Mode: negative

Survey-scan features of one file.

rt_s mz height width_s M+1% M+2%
256 647.096 1.4e1 3 - -
256 406.099 2.0e1 5 - -
256 725.214 1.0e1 4 - -
257 467.021 1.8e1 2 - -
257 161.906 5.1e0 3 - -
257 113.024 2.2e1 3 - -
257 968.189 1.5e1 3 - -
258 161.047 3.5e1 6 - -
258 431.199 1.9e1 6 - -
258 112.989 7.1e0 4 - -
259 535.195 1.8e1 3 - -
259 103.924 1.0e1 3 - -
260 123.902 4.1e0 6 - -
260 102.951 2.4e1 16 - -
260 436.075 2.1e1 3 - -
260 145.936 8.6e0 8 - -
260 975.399 4.1e0 6 - -
261 116.933 3.2e1 6 - -
261 623.178 2.9e1 4 - -
261 943.363 2.9e1 3 - -
261 145.932 5.1e0 7 - -
263 190.936 7.1e0 5 - -
264 697.202 2.6e1 4 - -
264 476.188 1.9e1 2 - -
264 190.927 7.1e0 7 - -
264 102.951 1.9e1 4 - -
264 206.978 1.8e1 11 - -
265 134.992 1.1e1 9 - -
265 112.985 5.1e0 4 - -
266 103.922 1.6e1 5 - -
266 173.868 6.9e0 5 - -
266 223.059 1.4e1 5 - -
267 729.243 1.0e1 6 - -
268 611.110 3.0e0 3 - -
268 112.991 9.4e0 2 - -
270 549.004 2.1e1 3 - -
271 529.978 3.5e1 5 - -
271 154.054 3.0e1 2 - -
271 507.054 1.1e1 5 - -
271 196.893 1.0e1 3 - -
271 532.995 2.1e1 5 - -
271 224.009 1.7e1 4 - -
271 845.980 1.2e1 3 - -
271 344.902 1.0e1 3 - -
272 475.068 1.5e1 6 - -
272 289.092 1.4e1 4 - -
272 100.937 6.6e0 3 - -
273 739.213 3.1e1 3 39 -
273 581.191 1.9e1 3 - -
273 118.996 8.1e0 10 - -
273 973.297 6.1e0 4 - -
275 134.992 1.2e1 5 - -
276 591.173 1.4e1 3 - -
276 748.040 9.1e0 3 - -
277 640.161 3.0e1 2 - -
277 178.980 1.2e1 8 - -
277 668.058 9.2e0 4 - -
277 630.064 3.4e1 4 - -
277 645.149 2.2e1 4 - -
278 718.101 9.2e0 5 - -
278 797.283 9.1e0 3 - -
278 729.237 6.1e0 5 - -
278 1044.296 4.1e0 3 - -
279 103.919 1.4e1 6 - -
279 781.242 5.5e0 4 - -
280 145.930 9.1e0 8 - -
280 957.380 5.1e0 4 - -
281 229.016 6.7e0 7 - -
281 118.992 6.1e0 6 - -
281 162.986 1.1e1 5 - -
281 492.105 9.1e0 4 - -
282 134.986 9.1e0 6 - -
282 105.935 6.1e0 2 - -
282 112.992 5.1e0 7 - -
283 621.141 1.7e1 5 - -
283 218.866 6.2e0 3 - -
283 633.281 5.1e0 2 - -
284 161.047 1.6e1 4 - -
284 183.016 1.6e1 4 - -
284 369.026 1.3e1 3 - -
284 813.279 6.8e0 4 - -
285 102.949 2.1e1 20 - -
285 125.876 3.0e0 3 - -
285 235.100 3.2e1 3 - -
286 807.265 6.1e0 5 - -
286 103.925 9.1e0 9 - -
286 441.150 7.1e0 3 - -
286 719.310 6.9e0 5 - -
287 178.986 1.1e1 4 - -
287 589.096 5.1e0 4 - -
288 855.331 2.3e1 2 - -
288 633.098 1.5e1 3 - -
288 101.942 4.1e0 5 - -
288 604.071 3.1e1 3 - -
288 385.157 9.1e0 4 - -
288 543.056 5.1e0 5 - -
289 225.113 3.2e1 5 - -
289 754.264 1.3e1 5 - -
289 605.092 1.3e1 5 - -
290 114.941 7.5e0 6 - -
290 796.267 7.1e0 6 - -
291 913.355 1.8e1 6 - -
292 162.984 1.4e1 4 - -
292 565.190 3.5e1 4 - -
292 965.342 2.0e1 4 55 -
293 474.160 2.7e1 3 - -
293 565.203 2.6e1 4 - -
293 117.933 6.8e0 6 - -
293 510.185 3.6e1 5 - -
294 341.089 3.1e1 4 - -
294 1095.165 2.7e1 4 - -
294 480.011 2.5e1 4 - -
294 1077.180 2.3e1 4 - -
294 765.088 1.9e1 4 - -
294 1041.203 3.0e1 5 - -
294 1466.165 2.9e1 3 - -
294 764.051 2.7e1 3 - -
294 342.114 2.3e1 9 - -
294 1467.140 1.8e1 4 - -
294 700.144 1.6e1 4 - -
294 1468.163 1.2e1 3 - -
294 1044.207 1.1e1 4 - -
294 903.187 9.1e0 4 - -
295 355.071 2.0e1 3 - -
295 151.042 1.9e1 3 - -
295 115.922 1.4e1 4 - -
295 772.047 1.2e1 3 - -
295 763.073 1.2e1 3 - -
295 457.008 3.0e1 5 - -
295 518.140 2.6e1 6 - -
295 238.054 2.5e1 3 - -
295 744.096 2.2e1 3 - -
295 617.058 2.1e1 4 - -
295 832.010 2.0e1 4 - -
295 848.996 2.0e1 5 - -
295 203.074 1.6e1 3 - -
296 433.112 1.6e1 4 - -
296 487.997 1.1e1 5 - -
296 351.025 3.4e1 5 - -
296 562.130 2.5e1 5 - -
296 766.047 2.3e1 7 - -
296 549.122 1.8e1 2 - -
296 672.239 8.1e0 4 - -
296 601.096 6.6e0 7 - -
297 600.919 2.0e1 3 - -
297 945.279 2.0e1 4 - -
297 779.320 1.1e1 6 - -
298 796.024 8.1e0 3 - -
298 393.003 3.3e1 5 - -
298 802.997 2.7e1 4 - -
298 121.029 1.0e1 6 - -
299 716.054 3.2e1 5 - -
299 420.995 3.1e1 2 - -
299 231.935 2.6e1 2 - -
299 207.029 2.3e1 6 - -
299 1127.101 1.6e1 4 - -
299 743.134 1.4e1 4 - -
299 619.058 1.4e1 4 - -
299 687.074 1.0e1 4 - -
299 633.225 7.1e0 4 - -
299 665.144 3.6e1 5 - -
299 785.985 2.7e1 4 - -
299 562.136 2.6e1 6 - -
299 695.145 2.4e1 5 - -
299 696.158 1.5e1 5 - -
299 700.134 1.3e1 3 - -
299 203.082 1.1e1 4 - -
299 117.933 9.1e0 4 - -
299 943.359 7.2e0 4 - -
299 1111.094 7.1e0 4 - -
299 824.308 7.1e0 4 - -
300 207.031 2.6e1 5 - -
300 1125.064 2.3e1 3 - -
300 525.003 1.2e1 7 - -
300 615.224 1.2e1 5 - -
301 183.016 1.6e1 8 - -
302 593.992 1.3e1 3 - -
303 149.021 1.3e1 2 - -
303 162.986 1.1e1 3 - -
303 537.329 7.1e0 5 - -
303 173.875 6.1e0 4 - -
303 856.342 6.1e0 4 - -
303 725.153 5.1e0 5 - -
303 193.051 8.2e0 5 - -
303 112.988 7.1e0 7 - -
304 206.977 1.2e1 4 - -
304 577.163 8.6e0 5 - -
304 102.949 1.7e1 7 - -
304 209.044 4.1e0 5 - -
305 498.176 2.6e1 3 - -
305 505.140 1.9e1 6 - -
305 753.217 1.2e1 4 - -
305 571.263 9.9e0 3 - -
305 679.144 2.7e1 4 - -
305 723.150 1.2e1 3 - -
305 483.995 8.1e0 4 - -
306 119.053 3.0e1 5 - -
307 127.874 4.1e0 5 - -
307 514.119 3.0e1 5 - -
307 532.098 1.2e1 3 - -
